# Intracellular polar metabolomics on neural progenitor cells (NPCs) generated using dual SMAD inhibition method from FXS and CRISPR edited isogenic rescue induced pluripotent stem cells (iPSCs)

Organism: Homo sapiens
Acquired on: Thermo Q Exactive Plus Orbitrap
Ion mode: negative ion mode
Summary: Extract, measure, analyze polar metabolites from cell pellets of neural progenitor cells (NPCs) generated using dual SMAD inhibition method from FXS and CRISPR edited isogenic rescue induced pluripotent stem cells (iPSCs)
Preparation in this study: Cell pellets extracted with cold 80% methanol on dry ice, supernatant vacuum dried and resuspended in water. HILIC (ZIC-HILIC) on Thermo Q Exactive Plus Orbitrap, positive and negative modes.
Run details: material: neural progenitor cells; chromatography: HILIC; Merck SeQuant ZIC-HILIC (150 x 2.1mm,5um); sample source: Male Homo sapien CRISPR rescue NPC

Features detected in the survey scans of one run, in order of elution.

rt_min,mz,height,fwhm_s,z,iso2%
7.30,272.944,1.5e5,10,-,-
7.32,111.008,7.6e5,20,-,-
7.32,258.982,3.7e5,10,-,-
7.32,260.980,3.6e5,10,1,-
7.32,137.035,1.6e5,10,-,-
7.32,171.831,1.5e5,14,-,-
7.32,330.862,1.3e5,10,-,-
7.32,170.832,1.3e5,17,-,-
7.32,257.939,1.0e5,19,-,-
7.32,98.035,7.3e4,9,-,-
7.35,199.804,7.6e5,11,-,-
7.35,226.012,5.0e5,15,1,33
7.35,254.882,3.7e5,10,-,-
7.35,211.001,3.6e5,13,-,-
7.35,136.862,2.6e5,36,-,-
7.35,210.939,7.0e4,9,-,-
7.37,134.864,5.7e5,20,-,-
7.37,283.030,3.9e5,7,-,-
7.37,252.884,3.7e5,9,-,-
7.37,293.176,3.2e5,10,-,-
7.37,136.891,3.0e5,17,-,-
7.37,210.982,2.4e5,20,-,-
7.37,369.121,2.2e5,7,1,-
7.37,167.836,2.1e5,14,-,-
7.37,201.801,1.8e5,9,-,-
7.37,361.007,1.6e5,25,-,-
7.37,319.007,1.6e5,6,1,47
7.37,332.859,1.4e5,10,1,8
7.37,259.039,1.3e5,8,-,-
7.37,282.034,1.0e5,6,-,-
7.37,204.033,9.0e4,6,-,-
7.37,168.835,8.7e4,7,-,-
7.37,144.029,8.3e4,7,-,-
7.37,158.846,7.0e4,7,-,-
7.37,305.045,6.3e5,10,1,-
7.37,328.169,1.4e5,9,1,38
7.37,292.050,1.3e5,6,1,-
7.39,134.894,6.9e5,31,-,-
7.39,169.833,2.6e5,17,-,-
7.39,206.030,2.6e5,16,-,-
